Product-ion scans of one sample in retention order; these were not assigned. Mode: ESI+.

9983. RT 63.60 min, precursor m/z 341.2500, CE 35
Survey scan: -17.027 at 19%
323.3025 [100]
225.1216 [6]
169.1397 [6]
140.9613 [5]

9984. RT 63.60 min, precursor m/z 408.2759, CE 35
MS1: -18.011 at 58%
390.2222 [100]
391.3225 [98]
359.1405 [75]
373.0185 [55]
400.1855 [27]
344.4023 [27]
397.6629 [24]
135.1306 [18]
377.4297 [17]
213.0339 [17]
206.8439 [16]
241.1883 [14]
365.4039 [13]
197.0814 [13]
283.2065 [13]
393.1308 [12]
200.9252 [12]
325.6711 [11]

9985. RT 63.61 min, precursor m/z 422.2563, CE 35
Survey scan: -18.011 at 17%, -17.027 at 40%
404.3759 [100]
337.3138 [73]
405.1361 [45]
269.2542 [29]
296.9299 [22]
243.1175 [21]
350.7759 [19]
261.0735 [18]
339.3379 [16]
391.1477 [16]
341.1874 [14]
334.2117 [14]
238.9872 [11]
264.9642 [9]
372.9489 [9]
154.9010 [8]
355.3770 [8]
278.0336 [8]

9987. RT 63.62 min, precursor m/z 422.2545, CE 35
273.1781 [100]
369.2224 [53]
405.3025 [51]
138.9672 [44]
264.8893 [39]
149.0472 [25]
379.8360 [22]
146.9667 [22]
315.0634 [19]
386.3713 [15]
241.2144 [14]

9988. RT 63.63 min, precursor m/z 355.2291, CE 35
337.3736 [100]
313.9483 [30]
208.0742 [13]
327.2861 [11]
301.3741 [7]
309.3677 [7]
323.1797 [7]
199.0813 [4]

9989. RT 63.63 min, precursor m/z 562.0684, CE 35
512.2800 [100]
491.1350 [23]
371.2744 [22]
544.1358 [22]
392.4011 [19]
466.2200 [13]
504.3584 [13]
526.1283 [9]

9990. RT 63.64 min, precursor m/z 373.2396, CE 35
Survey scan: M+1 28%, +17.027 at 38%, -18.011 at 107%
355.1995 [100]
337.2983 [21]
279.1227 [20]
281.3108 [8]
301.2013 [8]
326.6792 [8]
329.1046 [7]
363.7918 [6]
332.0529 [6]
271.0493 [5]
288.3066 [5]
356.1200 [4]
270.1261 [4]

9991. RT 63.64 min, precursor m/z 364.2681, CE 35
346.2460 [100]
315.3132 [41]
318.1683 [36]
328.0589 [34]
322.9079 [33]
305.3170 [31]
329.0776 [22]
147.0407 [19]
159.1306 [18]
277.1636 [17]
334.8217 [17]
123.1358 [16]
346.9649 [15]
355.8156 [14]
279.7813 [14]
125.0067 [13]
267.3136 [13]
149.0265 [13]

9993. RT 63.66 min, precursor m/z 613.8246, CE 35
586.7175 [100]
555.3955 [92]
593.7086 [84]
567.8856 [43]
605.4329 [42]
596.1749 [38]
493.3234 [36]
308.7352 [29]
464.2180 [27]
451.1511 [18]
469.3871 [17]

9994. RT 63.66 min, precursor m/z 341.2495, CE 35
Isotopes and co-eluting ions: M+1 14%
323.3295 [100]
299.2360 [5]
281.3300 [5]

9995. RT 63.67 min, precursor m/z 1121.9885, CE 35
990.1177 [100]
890.2430 [52]
878.1481 [45]
879.1154 [19]
778.1854 [16]
592.5673 [9]
1067.2488 [9]
757.7450 [7]
969.8927 [5]
858.1868 [4]

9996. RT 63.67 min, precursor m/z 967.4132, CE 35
942.6301 [100]
923.0195 [87]
900.9041 [38]
750.6833 [35]

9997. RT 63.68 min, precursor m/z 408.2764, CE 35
210.9084 [100]
373.1482 [91]

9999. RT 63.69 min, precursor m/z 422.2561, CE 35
265.1943 [100]
315.9028 [49]
215.2325 [46]
373.0196 [34]
298.9558 [15]

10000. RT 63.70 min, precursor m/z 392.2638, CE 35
148.9633 [100]
329.1655 [69]
343.3989 [65]
166.7973 [49]
347.1520 [47]
375.3438 [47]
315.1970 [45]
373.8340 [41]
149.9312 [40]
229.1912 [32]
137.1590 [31]
348.1933 [29]
168.0559 [27]
341.2405 [23]
188.9802 [20]
334.0696 [17]
201.9583 [14]
194.1192 [14]

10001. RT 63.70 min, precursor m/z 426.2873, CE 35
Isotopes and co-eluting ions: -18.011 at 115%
409.1407 [100]
180.1705 [44]
390.4707 [43]
408.0182 [39]
339.2339 [36]
412.4062 [33]
258.9512 [29]
407.0644 [26]
399.4673 [26]
320.3288 [26]
379.9365 [26]
282.2834 [24]
185.1986 [24]
229.0756 [22]
353.0137 [18]
269.1966 [17]
340.4052 [16]
263.1292 [13]

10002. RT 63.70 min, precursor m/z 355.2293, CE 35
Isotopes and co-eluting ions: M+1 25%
337.2316 [100]
313.9651 [23]
261.2442 [4]

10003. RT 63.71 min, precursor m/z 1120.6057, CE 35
989.9053 [100]
896.4309 [58]
1120.5961 [40]
878.2380 [21]

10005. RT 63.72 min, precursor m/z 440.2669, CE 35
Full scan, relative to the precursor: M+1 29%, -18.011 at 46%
422.0590 [100]
411.8603 [28]
360.2908 [21]
397.2736 [18]
387.1780 [16]
405.1178 [16]
418.2271 [16]
423.3458 [16]
404.2992 [15]
379.3933 [14]
203.0298 [13]
371.2322 [13]
171.0349 [13]
368.4480 [11]
399.9771 [7]
262.2118 [6]
409.3784 [6]
232.9025 [6]

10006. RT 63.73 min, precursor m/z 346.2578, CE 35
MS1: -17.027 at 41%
310.3038 [100]
327.9353 [86]
200.1368 [51]
293.2981 [41]
225.2383 [35]
235.0761 [31]
180.1222 [23]
315.0714 [23]
304.9808 [23]
211.0631 [18]
249.1332 [18]
109.0857 [17]
227.0644 [17]
296.9776 [14]
302.0583 [6]
303.3371 [5]

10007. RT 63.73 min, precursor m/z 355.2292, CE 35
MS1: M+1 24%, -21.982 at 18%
337.3372 [100]
313.8533 [27]
297.1568 [6]

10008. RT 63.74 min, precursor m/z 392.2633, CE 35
148.9190 [100]
280.0766 [74]
149.9893 [63]
260.9785 [45]
374.3584 [31]
321.2490 [19]
327.2274 [18]
166.9720 [16]
343.3762 [14]
332.3269 [14]
222.9311 [12]
151.0900 [10]
183.1378 [10]
181.1964 [8]
290.2504 [7]
237.2634 [6]
170.1232 [6]
334.1927 [4]

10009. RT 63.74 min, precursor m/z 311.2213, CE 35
293.2758 [100]
275.2165 [11]
257.2738 [8]
227.1666 [6]
237.1299 [5]
174.9339 [5]
265.0466 [5]
138.9047 [5]
269.8271 [4]

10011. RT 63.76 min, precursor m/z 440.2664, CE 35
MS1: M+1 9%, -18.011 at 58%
422.1578 [100]
396.2754 [99]
404.4740 [83]
295.0397 [47]
422.9558 [30]
317.1711 [27]
372.9781 [26]
320.2043 [21]
364.4260 [20]
394.3539 [15]
387.1363 [15]
367.3774 [14]
405.3100 [14]
398.6797 [11]
156.9682 [11]
130.9824 [11]
353.0045 [9]
133.0554 [9]

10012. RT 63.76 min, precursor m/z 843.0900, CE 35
672.1562 [100]
448.5529 [30]

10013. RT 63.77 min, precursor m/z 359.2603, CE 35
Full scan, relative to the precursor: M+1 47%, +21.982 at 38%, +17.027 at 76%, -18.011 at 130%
341.2079 [100]
251.1907 [39]
354.0898 [18]
315.1945 [17]
306.2664 [13]
327.1009 [6]
342.3080 [6]
186.8525 [6]
265.8448 [6]
328.2370 [6]
296.1489 [5]
280.9716 [4]

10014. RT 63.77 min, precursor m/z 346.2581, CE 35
328.2150 [100]
311.0566 [83]
337.1113 [51]
329.4083 [32]
275.2863 [30]
210.9799 [27]
155.8074 [23]
240.8744 [21]
199.1779 [20]
255.2546 [18]
136.9457 [16]
183.1347 [15]
238.9728 [14]
289.0212 [13]
169.1583 [13]
237.1029 [11]
163.0099 [11]
140.8776 [9]

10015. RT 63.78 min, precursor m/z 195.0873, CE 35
137.9510 [100]
177.0943 [38]
153.8068 [27]
133.1219 [14]
149.1290 [11]
89.0669 [7]
109.1070 [5]

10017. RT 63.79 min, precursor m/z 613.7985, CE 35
545.7696 [100]
601.8600 [65]
472.2555 [35]
593.2609 [25]
597.6608 [24]
377.3302 [23]
577.4361 [22]
543.4334 [22]
411.4453 [12]
461.3567 [9]
407.9722 [7]
329.1550 [7]
595.6340 [6]
613.8065 [5]

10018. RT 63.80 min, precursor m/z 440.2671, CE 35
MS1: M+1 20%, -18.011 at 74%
422.8973 [100]
394.2226 [91]
421.4697 [90]
404.7426 [56]
310.2446 [50]
307.2376 [43]
386.9953 [37]
411.4250 [37]
169.1917 [34]
325.6683 [34]
157.1472 [28]
397.2199 [22]
362.3251 [17]
350.1598 [16]
158.9917 [14]
267.3230 [11]
359.3510 [11]
363.8688 [11]

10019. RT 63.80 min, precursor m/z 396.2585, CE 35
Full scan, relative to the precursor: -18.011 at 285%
378.2356 [100]
379.1378 [26]
327.0381 [11]
160.1143 [7]
193.0931 [6]
350.0951 [6]
220.2164 [6]
203.0491 [6]
162.0121 [6]
132.9817 [5]
214.0081 [4]

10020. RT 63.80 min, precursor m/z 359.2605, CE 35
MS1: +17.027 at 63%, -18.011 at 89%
341.3382 [100]
323.3077 [18]
340.6851 [17]
251.2805 [8]
313.1675 [7]
342.0941 [5]
247.2141 [5]

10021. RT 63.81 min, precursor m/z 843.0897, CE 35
825.0488 [100]

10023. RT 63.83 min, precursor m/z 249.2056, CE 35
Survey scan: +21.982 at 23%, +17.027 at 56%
173.0147 [100]
114.9226 [19]
231.0514 [14]
175.1706 [7]

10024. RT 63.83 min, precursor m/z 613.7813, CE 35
604.3342 [100]
595.6660 [52]
499.4688 [32]
405.2833 [27]
486.3281 [23]
569.1384 [22]
570.8990 [13]
446.5077 [13]
596.5750 [12]

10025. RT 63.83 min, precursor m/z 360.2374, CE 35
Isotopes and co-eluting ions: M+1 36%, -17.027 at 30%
342.3599 [100]
297.2433 [55]
235.1650 [55]
343.2773 [44]
323.3797 [40]
185.0765 [33]
325.1158 [31]
143.0973 [24]
252.2385 [23]
307.3817 [23]
289.2138 [23]
223.1435 [20]
341.1792 [15]
249.2130 [15]
265.3309 [14]
134.8807 [13]
191.1235 [12]
266.2529 [12]

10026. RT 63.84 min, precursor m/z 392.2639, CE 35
149.0109 [100]
280.2292 [88]
166.8578 [61]
279.0157 [50]
332.1631 [30]
329.1517 [29]
207.1308 [28]
374.0891 [26]
374.7498 [25]
181.2323 [24]
307.1659 [24]
357.1698 [23]
355.9991 [22]
133.0714 [20]
355.0440 [20]
167.7975 [19]
205.2204 [19]
199.8361 [18]

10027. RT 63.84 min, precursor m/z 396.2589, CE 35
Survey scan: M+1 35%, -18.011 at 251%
378.1469 [100]
379.2961 [51]
344.2199 [50]
336.9716 [26]
126.9582 [11]
139.1031 [10]
162.9606 [8]
156.0868 [7]
160.9454 [6]
360.3918 [5]
199.9648 [4]

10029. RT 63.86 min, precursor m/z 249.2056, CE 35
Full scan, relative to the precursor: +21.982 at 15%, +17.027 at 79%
172.8485 [100]
114.7886 [20]
231.3209 [18]
213.1263 [11]

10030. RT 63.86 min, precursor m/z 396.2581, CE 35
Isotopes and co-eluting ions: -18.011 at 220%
379.4930 [100]
287.0046 [44]
278.0412 [38]

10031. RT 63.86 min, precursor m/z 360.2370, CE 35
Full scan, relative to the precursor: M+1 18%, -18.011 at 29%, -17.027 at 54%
342.2287 [100]
289.1043 [58]
329.2116 [52]
293.1040 [41]
307.1569 [41]
237.1579 [40]
325.0036 [37]
235.1182 [27]
145.1561 [21]
296.9787 [18]
314.1198 [18]
247.1054 [17]
245.0387 [17]
249.1091 [16]
211.0224 [15]
301.2718 [14]
311.0110 [14]
342.9575 [13]

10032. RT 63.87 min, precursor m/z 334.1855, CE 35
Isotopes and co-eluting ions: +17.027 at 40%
316.3492 [100]
170.9393 [93]
167.0952 [84]
302.9766 [41]
317.2137 [40]
240.8857 [40]
299.2239 [34]
285.1740 [33]
149.1972 [31]
288.0251 [29]
169.1326 [28]
113.0612 [22]
197.2221 [22]
287.1493 [21]
245.0328 [19]
110.9323 [18]
205.8134 [15]
242.9626 [15]

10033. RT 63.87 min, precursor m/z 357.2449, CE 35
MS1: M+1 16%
341.3546 [100]
310.1648 [19]
251.1249 [15]
265.1440 [14]
342.2169 [9]
324.1971 [6]
245.1917 [6]
276.2345 [6]
273.0111 [4]
281.1266 [4]

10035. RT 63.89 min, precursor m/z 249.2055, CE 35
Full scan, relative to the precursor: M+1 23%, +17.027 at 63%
172.9896 [100]
231.1497 [31]
114.9050 [26]
132.9364 [25]
117.1278 [13]
100.9969 [10]
243.9529 [6]

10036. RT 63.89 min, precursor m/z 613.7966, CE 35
606.0595 [100]
391.8058 [15]

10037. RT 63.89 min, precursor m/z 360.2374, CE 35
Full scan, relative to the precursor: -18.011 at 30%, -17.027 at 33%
342.1914 [100]
324.9817 [91]
343.0563 [39]
311.0969 [36]
289.3621 [27]
253.3085 [25]
231.1958 [22]
275.2548 [21]
341.2365 [17]
235.1549 [15]
328.9069 [15]
217.0496 [14]
189.2264 [13]
221.2508 [12]
265.2395 [12]
135.1408 [11]
169.0454 [11]
293.6875 [10]

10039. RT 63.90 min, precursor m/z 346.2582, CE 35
328.2293 [100]
329.1574 [98]
293.2390 [88]
310.1775 [55]
177.1172 [51]
296.9109 [50]
260.7960 [46]
300.0959 [34]
153.1170 [33]
304.8202 [30]
285.0338 [25]
126.8515 [24]
280.9755 [23]
168.8729 [22]
249.2367 [21]
141.1211 [20]
239.1398 [19]
253.8541 [19]

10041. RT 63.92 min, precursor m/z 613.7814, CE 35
568.3786 [100]
512.7026 [78]
350.8618 [58]
424.3442 [53]
355.1652 [53]
525.3820 [45]
595.4992 [42]
538.1331 [36]
524.6186 [35]
379.3566 [33]
446.1709 [31]
533.3509 [27]
594.7152 [24]
247.1487 [23]
373.1754 [21]
573.7637 [19]
596.2231 [18]
422.1343 [18]

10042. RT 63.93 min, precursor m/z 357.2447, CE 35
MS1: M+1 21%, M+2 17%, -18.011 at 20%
339.3048 [100]

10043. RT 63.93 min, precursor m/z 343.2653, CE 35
325.2258 [100]
326.1589 [4]

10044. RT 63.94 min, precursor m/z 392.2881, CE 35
148.8708 [100]
166.9774 [44]
279.0709 [43]
374.3319 [40]
357.3185 [26]
150.0190 [23]
356.6823 [23]
342.9063 [20]
336.3931 [17]
280.0596 [14]
370.7490 [12]
167.8337 [11]
261.2752 [10]
123.1474 [10]
229.2901 [9]
363.0610 [9]
247.0092 [8]
262.0340 [8]

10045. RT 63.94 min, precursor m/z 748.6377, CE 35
690.2192 [100]
616.4323 [74]
633.5482 [53]
629.0770 [37]

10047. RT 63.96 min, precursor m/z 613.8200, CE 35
596.4794 [100]
319.3785 [79]
411.1863 [71]
595.4385 [47]

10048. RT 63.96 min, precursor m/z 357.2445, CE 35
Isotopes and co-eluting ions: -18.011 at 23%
339.2181 [100]
308.3362 [5]

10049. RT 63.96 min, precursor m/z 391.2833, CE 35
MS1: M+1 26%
149.0288 [100]
280.1294 [45]
374.2906 [45]
357.1476 [29]
150.0347 [27]
337.0370 [26]
375.1697 [25]
168.1041 [23]
167.0272 [22]
343.2144 [19]
195.1393 [19]
247.2977 [17]
189.1333 [17]
127.1220 [15]
197.0605 [13]
261.9058 [13]
365.1571 [12]
278.8875 [11]

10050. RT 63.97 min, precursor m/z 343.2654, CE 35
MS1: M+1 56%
325.2633 [100]
326.2238 [4]

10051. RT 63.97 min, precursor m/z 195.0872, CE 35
138.0148 [100]
177.1141 [40]
136.9432 [15]

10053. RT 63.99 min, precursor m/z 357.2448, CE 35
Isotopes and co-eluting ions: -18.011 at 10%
339.2952 [100]
321.2476 [7]

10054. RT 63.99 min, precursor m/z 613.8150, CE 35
596.2499 [100]
567.2353 [35]
476.2134 [35]
595.2083 [30]
439.3625 [24]
572.5615 [20]
468.0846 [20]
540.6371 [19]
514.9063 [18]
578.2226 [16]
559.6647 [11]
558.8164 [10]
599.7579 [10]
325.1485 [7]

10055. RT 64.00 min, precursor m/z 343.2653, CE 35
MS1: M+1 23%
325.2809 [100]

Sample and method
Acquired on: LTQ-FT (Thermo Fisher Scientific)
Sample: blank injection
Title: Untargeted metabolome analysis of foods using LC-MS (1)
